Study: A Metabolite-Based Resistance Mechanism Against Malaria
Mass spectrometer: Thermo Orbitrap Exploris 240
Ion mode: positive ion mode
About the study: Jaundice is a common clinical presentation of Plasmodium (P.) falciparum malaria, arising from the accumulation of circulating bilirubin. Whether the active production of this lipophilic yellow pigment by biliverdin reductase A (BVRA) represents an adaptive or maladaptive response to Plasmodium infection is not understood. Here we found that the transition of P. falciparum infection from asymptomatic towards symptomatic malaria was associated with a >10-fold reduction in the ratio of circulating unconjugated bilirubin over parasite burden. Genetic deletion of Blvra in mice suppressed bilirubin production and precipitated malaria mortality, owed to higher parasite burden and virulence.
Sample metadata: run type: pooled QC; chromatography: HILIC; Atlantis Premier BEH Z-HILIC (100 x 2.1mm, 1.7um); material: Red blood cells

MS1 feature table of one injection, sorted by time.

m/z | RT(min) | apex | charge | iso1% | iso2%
452.3211 | 1.57 | 7.8e4 | - | - | -
94.0649 | 1.57 | 7.7e4 | - | - | -
154.0430 | 1.57 | 6.5e4 | - | - | -
152.0704 | 1.57 | 5.1e4 | - | - | -
442.3368 | 1.57 | 5.0e4 | - | - | -
464.3578 | 1.57 | 4.9e4 | - | - | -
466.3283 | 1.58 | 4.8e5 | 1 | 34 | -
480.3439 | 1.58 | 3.7e5 | - | - | -
703.5733 | 1.58 | 3.7e5 | 1 | 49 | -
520.3387 | 1.58 | 3.6e5 | - | - | -
120.0475 | 1.58 | 3.6e5 | - | - | -
510.3546 | 1.58 | 2.9e5 | - | - | -
482.3233 | 1.58 | 2.4e5 | - | - | -
482.3594 | 1.58 | 2.3e5 | - | - | -
452.3127 | 1.58 | 2.1e5 | - | - | -
62.0183 | 1.58 | 2.0e5 | - | - | -
494.3232 | 1.58 | 1.6e5 | - | - | -
494.3597 | 1.58 | 1.4e5 | - | - | -
222.9705 | 1.58 | 1.3e5 | - | - | -
526.4305 | 1.58 | 1.2e5 | 1 | 45 | -
158.1537 | 1.58 | 1.0e5 | - | - | -
664.1596 | 1.58 | 1.0e5 | - | - | -
170.0808 | 1.58 | 9.4e4 | - | - | -
675.5420 | 1.58 | 8.0e4 | - | - | -
758.2195 | 1.58 | 7.5e4 | - | - | -
508.3746 | 1.58 | 7.0e4 | - | - | -
280.2630 | 1.58 | 5.6e4 | - | - | -
490.2847 | 1.58 | 5.6e4 | - | - | -
166.0860 | 1.58 | 5.5e4 | - | - | -
130.0860 | 1.58 | 5.3e4 | - | - | -
658.5089 | 1.58 | 5.3e4 | - | - | -
352.3054 | 1.58 | 5.2e4 | - | - | -
425.3658 | 1.58 | 5.2e4 | - | - | -
616.2090 | 1.60 | 4.1e5 | - | - | -
171.1489 | 1.60 | 2.7e5 | - | - | -
487.3515 | 1.60 | 2.7e5 | - | - | -
706.2186 | 1.60 | 2.1e5 | 1 | 44 | -
660.2126 | 1.60 | 1.4e5 | 1 | 46 | -
128.1432 | 1.60 | 1.1e5 | - | - | -
122.0962 | 1.60 | 1.0e5 | - | - | -
510.3906 | 1.60 | 1.0e5 | - | - | -
226.1799 | 1.60 | 5.3e4 | - | - | -
721.2365 | 1.60 | 5.2e4 | - | - | -
282.2787 | 1.60 | 4.1e4 | - | - | -
256.2632 | 1.60 | 4.1e4 | - | - | -
184.9852 | 1.61 | 2.5e5 | - | - | -
184.1693 | 1.61 | 1.6e5 | - | - | -
682.1675 | 1.61 | 9.2e4 | - | - | -
631.1618 | 1.61 | 7.3e4 | - | - | -
138.0911 | 1.61 | 5.8e4 | - | - | -
229.1988 | 1.61 | 5.2e4 | - | - | -
338.2532 | 1.61 | 4.5e4 | - | - | -
674.1341 | 1.63 | 1.6e5 | - | - | -
84.0806 | 1.63 | 1.5e5 | - | - | -
194.1172 | 1.63 | 1.5e5 | - | - | -
319.1219 | 1.63 | 7.9e4 | - | - | -
651.1444 | 1.64 | 3.9e5 | - | - | -
146.1537 | 1.64 | 2.2e5 | - | - | -
61.0476 | 1.64 | 1.7e5 | - | - | -
293.1493 | 1.64 | 1.6e5 | - | - | -
306.1478 | 1.64 | 1.1e5 | - | - | -
146.1174 | 1.64 | 8.2e4 | - | - | -
616.2269 | 1.64 | 7.3e4 | - | - | -
692.1054 | 1.64 | 6.4e4 | - | - | -
83.0602 | 1.66 | 2.6e5 | - | - | -
309.2267 | 1.66 | 1.0e5 | - | - | -
68.2427 | 1.66 | 9.8e4 | - | - | -
180.1380 | 1.66 | 6.2e4 | - | - | -
691.1119 | 1.66 | 5.7e4 | - | - | -
698.1415 | 1.66 | 4.6e4 | - | - | -
121.0394 | 1.67 | 1.3e5 | - | - | -
334.2219 | 1.67 | 1.2e5 | - | - | -
653.1398 | 1.67 | 1.2e5 | - | - | -
217.1544 | 1.67 | 9.4e4 | - | - | -
675.1374 | 1.67 | 6.0e4 | - | - | -
256.1110 | 1.67 | 4.8e4 | - | - | -
281.2947 | 1.67 | 4.7e4 | - | - | -
94.0319 | 1.67 | 4.5e4 | - | - | -
617.1364 | 1.67 | 3.7e4 | - | - | -
652.1482 | 1.69 | 1.6e5 | - | - | -
223.1074 | 1.69 | 1.1e5 | - | - | -
183.0761 | 1.69 | 6.3e4 | - | - | -
302.2071 | 1.69 | 6.1e4 | - | - | -
402.2116 | 1.69 | 4.4e4 | - | - | -
318.1905 | 1.69 | 3.7e4 | - | - | -
102.1275 | 1.70 | 2.9e5 | - | - | -
169.0686 | 1.70 | 2.7e5 | - | - | -
132.1017 | 1.70 | 2.3e5 | - | - | -
321.0623 | 1.70 | 1.3e5 | - | - | -
343.1177 | 1.70 | 7.1e4 | - | - | -
420.3313 | 1.70 | 6.9e4 | - | - | -
209.1381 | 1.70 | 3.8e4 | - | - | -
194.1172 | 1.72 | 1.7e5 | - | - | -
337.0362 | 1.72 | 1.0e5 | - | - | -
617.2119 | 1.72 | 9.5e4 | - | - | -
402.2328 | 1.72 | 5.7e4 | - | - | -
76.0392 | 1.74 | 3.4e5 | - | - | -
835.2857 | 1.74 | 2.4e5 | 1 | 54 | 13
674.2169 | 1.74 | 3.8e4 | - | - | -
80.0243 | 1.75 | 4.8e5 | - | - | -
203.0888 | 1.77 | 3.8e4 | - | - | -
294.2270 | 1.78 | 5.6e4 | - | - | -
111.0915 | 1.80 | 2.3e5 | 1 | 13 | -
168.0602 | 1.80 | 1.1e5 | - | - | -
88.1119 | 1.80 | 6.9e4 | - | - | -
466.3157 | 1.80 | 5.3e4 | - | - | -
141.0657 | 1.80 | 4.1e4 | - | - | -
156.1129 | 1.80 | 3.9e4 | - | - | -
168.0690 | 1.81 | 8.5e4 | - | - | -
203.1387 | 1.81 | 5.5e4 | - | - | -
102.1275 | 1.83 | 1.8e5 | - | - | -
194.1172 | 1.83 | 1.6e5 | - | - | -
200.0915 | 1.83 | 9.6e4 | - | - | -
190.0472 | 1.83 | 6.9e4 | - | - | -
654.1308 | 1.83 | 6.2e4 | - | - | -
706.1445 | 1.83 | 4.8e4 | - | - | -
496.2005 | 1.83 | 4.3e4 | - | - | -
195.1224 | 1.84 | 4.1e5 | - | - | -
212.0722 | 1.86 | 2.2e5 | 1 | 11 | -
118.1224 | 1.86 | 9.7e4 | - | - | -
781.2388 | 1.86 | 5.8e4 | 1 | 62 | -
206.0211 | 1.86 | 4.0e4 | - | - | -
293.1492 | 1.87 | 1.9e5 | 1 | 22 | -
184.0965 | 1.87 | 1.5e5 | - | - | -
185.9831 | 1.89 | 2.7e5 | - | - | -
358.2067 | 1.89 | 1.1e5 | - | - | -
168.0607 | 1.89 | 1.0e5 | - | - | -
211.0759 | 1.89 | 6.9e4 | - | - | -
76.0392 | 1.90 | 3.7e5 | - | - | -
616.2094 | 1.90 | 1.9e5 | - | - | -
377.1339 | 1.92 | 6.3e4 | - | - | -
791.2423 | 1.94 | 6.2e4 | 1 | 59 | -
795.2492 | 1.94 | 4.6e4 | - | - | -
276.1955 | 1.94 | 3.8e4 | - | - | -
184.9853 | 1.95 | 2.5e5 | - | - | -
281.1493 | 1.95 | 4.5e4 | - | - | -
159.0472 | 1.97 | 8.1e4 | - | - | -
230.0955 | 1.97 | 7.4e4 | - | - | -
162.0573 | 1.97 | 5.1e4 | - | - | -
83.0602 | 1.98 | 2.4e5 | - | - | -
314.1805 | 1.98 | 2.0e5 | 1 | 14 | -
258.1697 | 2.00 | 4.7e5 | 1 | 16 | -
195.1224 | 2.00 | 4.5e5 | - | - | -
251.0772 | 2.00 | 6.1e4 | - | - | -
223.9880 | 2.00 | 5.9e4 | - | - | -
194.1173 | 2.01 | 2.0e5 | - | - | -
319.1358 | 2.01 | 4.1e4 | - | - | -
297.1540 | 2.01 | 3.7e4 | - | - | -
266.1384 | 2.03 | 1.5e5 | 1 | 13 | -
81.0168 | 2.04 | 3.6e5 | - | - | -
160.1078 | 2.04 | 1.2e5 | - | - | -
203.1387 | 2.06 | 4.4e4 | - | - | -
397.1534 | 2.07 | 5.8e4 | - | - | -
244.1540 | 2.09 | 2.1e5 | 1 | 15 | -
79.0220 | 2.09 | 1.6e5 | - | - | -
353.0473 | 2.09 | 1.2e5 | 1 | 20 | -
116.1068 | 2.09 | 5.6e4 | - | - | -
79.0231 | 2.09 | 4.0e4 | - | - | -
267.1450 | 2.11 | 9.0e4 | - | - | -
83.0602 | 2.12 | 2.3e5 | - | - | -
266.1132 | 2.12 | 4.1e4 | - | - | -
97.0758 | 2.14 | 2.0e5 | - | - | -
692.1844 | 2.14 | 1.2e5 | 1 | 39 | -
130.0860 | 2.15 | 1.4e5 | - | - | -
184.9852 | 2.17 | 2.4e5 | - | - | -
88.0755 | 2.17 | 1.7e5 | - | - | -
135.1028 | 2.17 | 5.8e4 | - | - | -
246.2060 | 2.17 | 3.8e4 | - | - | -
100.1119 | 2.18 | 1.3e5 | - | - | -
274.1394 | 2.18 | 4.5e4 | - | - | -
111.0915 | 2.20 | 2.0e5 | - | - | -
70.0650 | 2.20 | 4.0e4 | - | - | -
709.5134 | 2.20 | 4.0e4 | - | - | -
194.1172 | 2.21 | 2.1e5 | - | - | -
382.2711 | 2.21 | 5.5e4 | - | - | -
196.0772 | 2.21 | 4.4e4 | - | - | -
298.1855 | 2.23 | 7.6e4 | - | - | -
697.2102 | 2.23 | 6.4e4 | - | - | -
616.2047 | 2.24 | 9.8e4 | - | - | -
120.0653 | 2.24 | 9.0e4 | - | - | -
253.1278 | 2.24 | 7.6e4 | - | - | -
785.2493 | 2.24 | 3.7e4 | - | - | -
275.1098 | 2.26 | 1.0e5 | 1 | 13 | -
246.0969 | 2.26 | 7.3e4 | - | - | -
243.0907 | 2.26 | 4.3e4 | - | - | -
152.0704 | 2.28 | 2.8e5 | - | - | -
270.1544 | 2.28 | 7.6e4 | - | - | -
214.0879 | 2.28 | 4.2e4 | - | - | -
348.1072 | 2.29 | 7.1e4 | - | - | -
347.1232 | 2.31 | 2.1e5 | 1 | 21 | -
198.1598 | 2.31 | 1.4e5 | - | - | -
331.1607 | 2.31 | 3.8e4 | - | - | -
185.9831 | 2.32 | 2.6e5 | - | - | -
111.0915 | 2.32 | 2.4e5 | - | - | -
194.1172 | 2.32 | 2.0e5 | - | - | -
281.1047 | 2.32 | 1.2e5 | - | - | -
616.2084 | 2.32 | 9.1e4 | - | - | -
170.0857 | 2.32 | 3.7e4 | - | - | -
377.1449 | 2.34 | 1.4e5 | - | - | -
130.1588 | 2.35 | 2.7e5 | - | - | -
283.1017 | 2.35 | 4.1e4 | - | - | -
118.1224 | 2.37 | 3.3e5 | - | - | -
139.0499 | 2.37 | 1.4e5 | - | - | -
393.3385 | 2.38 | 6.2e4 | 1 | 23 | -
192.1591 | 2.40 | 1.1e5 | - | - | -
194.1172 | 2.42 | 2.0e5 | - | - | -
68.4644 | 2.43 | 4.0e5 | - | - | -
83.0602 | 2.43 | 2.6e5 | - | - | -
190.0893 | 2.43 | 6.1e4 | - | - | -
707.4903 | 2.43 | 4.4e4 | - | - | -
99.0915 | 2.45 | 7.2e4 | - | - | -
268.1037 | 2.48 | 6.0e4 | - | - | -
182.1033 | 2.49 | 3.8e5 | - | - | -
130.1588 | 2.49 | 2.7e5 | 1 | 13 | -
208.1329 | 2.49 | 1.2e5 | - | - | -
200.0849 | 2.52 | 2.3e5 | 1 | 11 | -
181.0094 | 2.52 | 8.0e4 | - | - | -
162.1294 | 2.54 | 7.9e4 | 1 | 19 | -
196.9833 | 2.54 | 6.0e4 | - | - | -
365.9778 | 2.55 | 7.5e4 | - | - | -
137.0384 | 2.57 | 7.4e4 | - | - | -
210.1346 | 2.57 | 5.8e4 | - | - | -
296.0629 | 2.57 | 4.6e4 | - | - | -
137.0417 | 2.59 | 3.9e5 | - | - | -
194.1172 | 2.59 | 1.6e5 | - | - | -
137.0393 | 2.59 | 9.7e4 | - | - | -
246.2060 | 2.59 | 6.4e4 | - | - | -
466.3015 | 2.59 | 5.7e4 | - | - | -
172.1329 | 2.60 | 2.5e5 | - | - | -
274.9265 | 2.60 | 5.5e4 | - | - | -
280.9949 | 2.60 | 4.2e4 | - | - | -
137.0486 | 2.62 | 3.5e5 | - | - | -
265.1180 | 2.62 | 9.9e4 | - | - | -
274.0811 | 2.62 | 9.3e4 | - | - | -
376.0064 | 2.62 | 8.7e4 | - | - | -
465.0417 | 2.62 | 6.9e4 | - | - | -
137.0545 | 2.62 | 6.6e4 | - | - | -
137.0234 | 2.62 | 6.6e4 | - | - | -
137.0568 | 2.62 | 5.2e4 | - | - | -
195.0986 | 2.63 | 1.7e5 | - | - | -
279.9970 | 2.63 | 7.0e4 | - | - | -
233.0246 | 2.63 | 5.0e4 | - | - | -
439.3816 | 2.63 | 4.1e4 | - | - | -
287.0998 | 2.63 | 4.1e4 | - | - | -
758.2984 | 2.63 | 4.0e4 | - | - | -
663.4523 | 2.65 | 8.9e4 | - | - | -
375.0089 | 2.65 | 8.2e4 | - | - | -
239.9684 | 2.65 | 6.3e4 | - | - | -
466.0394 | 2.65 | 4.9e4 | - | - | -
377.1635 | 2.65 | 4.4e4 | - | - | -
174.1308 | 2.65 | 4.3e4 | - | - | -
328.0107 | 2.65 | 3.9e4 | - | - | -
357.0588 | 2.65 | 3.8e4 | - | - | -
83.0602 | 2.66 | 3.4e5 | 1 | 5 | -
251.1387 | 2.66 | 2.8e5 | 1 | 16 | -
209.1016 | 2.66 | 2.2e5 | 1 | 9 | -
160.0308 | 2.66 | 2.1e5 | - | - | -
296.0691 | 2.66 | 1.8e5 | - | - | -
258.9526 | 2.66 | 1.1e5 | - | - | -
231.0836 | 2.66 | 8.8e4 | - | - | -
750.2186 | 2.66 | 5.5e4 | 1 | 52 | -
160.0245 | 2.66 | 5.0e4 | - | - | -
247.0575 | 2.66 | 4.9e4 | - | - | -
267.1716 | 2.66 | 4.0e4 | - | - | -
680.4789 | 2.68 | 1.5e5 | - | - | -
137.0243 | 2.68 | 6.6e4 | - | - | -
118.0609 | 2.68 | 6.4e4 | - | - | -
290.1958 | 2.68 | 5.4e4 | - | - | -
261.1305 | 2.68 | 4.0e4 | - | - | -
137.0421 | 2.69 | 4.1e5 | - | - | -
311.0397 | 2.69 | 1.1e5 | - | - | -
137.0511 | 2.69 | 9.5e4 | - | - | -
175.9984 | 2.69 | 5.4e4 | - | - | -
226.1282 | 2.69 | 5.4e4 | - | - | -
664.4555 | 2.69 | 4.7e4 | - | - | -
176.9995 | 2.71 | 2.6e5 | 1 | 7 | -
158.1537 | 2.71 | 1.7e5 | - | - | -
307.1219 | 2.71 | 1.3e5 | 1 | 20 | -
254.1595 | 2.71 | 8.5e4 | - | - | -
337.1324 | 2.73 | 2.8e5 | - | - | -
137.0367 | 2.73 | 4.5e4 | - | - | -
212.1489 | 2.73 | 4.5e4 | - | - | -
469.3920 | 2.73 | 3.7e4 | - | - | -
276.1008 | 2.76 | 3.1e5 | 1 | 19 | 6
226.1005 | 2.77 | 1.9e5 | - | - | -
194.1172 | 2.77 | 1.5e5 | - | - | -
681.4823 | 2.77 | 6.8e4 | - | - | -
338.1358 | 2.77 | 4.3e4 | - | - | -
744.1633 | 2.77 | 4.0e4 | 1 | 45 | -
185.9831 | 2.80 | 2.7e5 | - | - | -
124.0391 | 2.80 | 1.4e5 | - | - | -
728.1890 | 2.80 | 1.4e5 | 1 | 56 | -
68.5758 | 2.80 | 1.1e5 | - | - | -
166.0721 | 2.80 | 6.2e4 | - | - | -
388.3164 | 2.80 | 5.3e4 | - | - | -
234.1505 | 2.80 | 5.0e4 | - | - | -
232.1348 | 2.80 | 4.7e4 | - | - | -
94.0649 | 2.82 | 3.3e5 | - | - | -
217.1043 | 2.82 | 4.4e4 | - | - | -
690.1084 | 2.83 | 4.9e4 | - | - | -
192.1050 | 2.83 | 4.2e4 | - | - | -
651.1445 | 2.85 | 2.7e5 | 1 | 39 | 28
336.1627 | 2.85 | 1.5e5 | - | - | -
308.1315 | 2.85 | 6.8e4 | - | - | -
335.1663 | 2.85 | 6.7e4 | - | - | -
616.1500 | 2.85 | 6.1e4 | - | - | -
616.2084 | 2.85 | 6.1e4 | 1 | 33 | -
292.1321 | 2.85 | 4.4e4 | - | - | -
335.1422 | 2.86 | 6.1e4 | - | - | -
307.1351 | 2.86 | 4.4e4 | - | - | -
412.2089 | 2.86 | 3.9e4 | - | - | -
130.1588 | 2.88 | 2.6e5 | - | - | -
676.2072 | 2.88 | 4.4e4 | 1 | 44 | -
696.1896 | 2.88 | 3.7e4 | 1 | 38 | -
669.1786 | 2.90 | 6.5e4 | - | - | -
697.2101 | 2.90 | 4.2e4 | 1 | 39 | -
262.1215 | 2.91 | 5.7e4 | - | - | -
674.1339 | 2.93 | 5.6e4 | 1 | 39 | -
654.1306 | 2.93 | 4.8e4 | - | - | -
172.1329 | 2.94 | 2.9e5 | - | - | -
88.0755 | 2.94 | 1.7e5 | - | - | -
163.1227 | 2.94 | 1.6e5 | 1 | 14 | -
167.0925 | 2.94 | 1.4e5 | - | - | -
200.0849 | 2.96 | 3.6e5 | 1 | 9 | 4
244.1904 | 2.96 | 6.7e4 | - | - | -
214.1183 | 2.96 | 6.1e4 | - | - | -
338.3412 | 2.97 | 4.6e4 | - | - | -
248.1409 | 2.99 | 1.6e5 | - | - | -
700.1368 | 2.99 | 7.0e4 | 1 | 42 | -
298.2736 | 2.99 | 5.4e4 | - | - | -
130.1588 | 3.00 | 2.7e5 | - | - | -
684.1630 | 3.00 | 1.3e5 | 1 | 44 | -
85.0758 | 3.02 | 4.5e4 | - | - | -
61.0476 | 3.03 | 1.8e5 | - | - | -
707.2390 | 3.03 | 5.2e4 | - | - | -
660.2128 | 3.03 | 4.6e4 | - | - | -
319.2838 | 3.03 | 4.3e4 | - | - | -
247.1655 | 3.03 | 3.9e4 | - | - | -
195.1224 | 3.05 | 4.7e5 | - | - | -
189.0737 | 3.05 | 3.2e5 | 1 | 5 | -
862.3117 | 3.05 | 1.9e5 | 1 | 51 | 16
201.1383 | 3.05 | 1.8e5 | 1 | 17 | -
285.0995 | 3.05 | 1.5e5 | 1 | 18 | -
493.2803 | 3.05 | 7.6e4 | - | - | -
301.0944 | 3.05 | 4.6e4 | - | - | -
600.4668 | 3.07 | 4.4e4 | - | - | -
203.1832 | 3.08 | 3.0e5 | 1 | 5 | -
83.0602 | 3.08 | 2.6e5 | - | - | -
245.1281 | 3.08 | 2.2e5 | 1 | 19 | 23
248.1411 | 3.08 | 1.9e5 | - | - | -
285.1205 | 3.08 | 8.3e4 | - | - | -
291.1811 | 3.08 | 7.0e4 | - | - | -
246.1867 | 3.08 | 6.1e4 | - | - | -
130.0643 | 3.08 | 4.9e4 | - | - | -
111.0915 | 3.10 | 2.4e5 | - | - | -
194.1172 | 3.10 | 2.0e5 | - | - | -
305.1967 | 3.10 | 2.0e5 | 1 | 18 | -
61.7863 | 3.10 | 5.9e4 | - | - | -
269.1256 | 3.11 | 2.1e5 | 1 | 19 | -
276.1801 | 3.11 | 2.1e5 | 1 | 18 | -
104.0704 | 3.11 | 5.9e4 | - | - | -
261.1229 | 3.11 | 5.3e4 | - | - | -
247.1596 | 3.11 | 3.9e4 | - | - | -
114.0660 | 3.13 | 4.2e5 | - | - | -
247.1545 | 3.13 | 1.0e5 | - | - | -
185.9831 | 3.14 | 2.8e5 | - | - | -
247.1504 | 3.14 | 1.7e5 | - | - | -
170.0598 | 3.14 | 3.9e4 | - | - | -
174.1486 | 3.16 | 7.9e4 | - | - | -
184.1441 | 3.16 | 6.2e4 | - | - | -
291.1335 | 3.16 | 5.7e4 | - | - | -
200.1642 | 3.16 | 3.8e4 | - | - | -
172.1329 | 3.17 | 2.5e5 | - | - | -
194.1172 | 3.17 | 1.9e5 | - | - | -
218.1311 | 3.17 | 1.1e5 | - | - | -
212.1642 | 3.17 | 3.8e4 | - | - | -
187.1260 | 3.19 | 4.7e4 | - | - | -
84.0806 | 3.20 | 1.6e5 | - | - | -
102.1275 | 3.20 | 1.4e5 | - | - | -
240.1017 | 3.20 | 8.2e4 | - | - | -
61.0476 | 3.22 | 1.5e5 | - | - | -
185.1282 | 3.25 | 6.5e4 | - | - | -
218.1329 | 3.27 | 2.1e5 | - | - | -
111.0915 | 3.30 | 2.2e5 | - | - | -
194.1173 | 3.30 | 2.0e5 | - | - | -
85.0283 | 3.30 | 3.7e4 | - | - | -
83.0602 | 3.31 | 2.6e5 | - | - | -
219.1357 | 3.31 | 1.1e5 | - | - | -
69.0446 | 3.31 | 7.4e4 | - | - | -
706.2185 | 3.31 | 6.1e4 | 1 | 46 | -
326.2531 | 3.31 | 4.1e4 | - | - | -
318.1478 | 3.31 | 3.9e4 | - | - | -
60.0807 | 3.33 | 2.6e5 | - | - | -
195.1224 | 3.36 | 4.8e5 | - | - | -
218.1432 | 3.36 | 3.2e5 | 1 | 8 | 37
185.9831 | 3.36 | 2.8e5 | - | - | -
218.1463 | 3.36 | 2.1e5 | 1 | 12 | 56
684.2013 | 3.39 | 3.8e4 | - | - | -
172.1330 | 3.40 | 2.4e5 | - | - | -
83.0602 | 3.40 | 2.3e5 | - | - | -
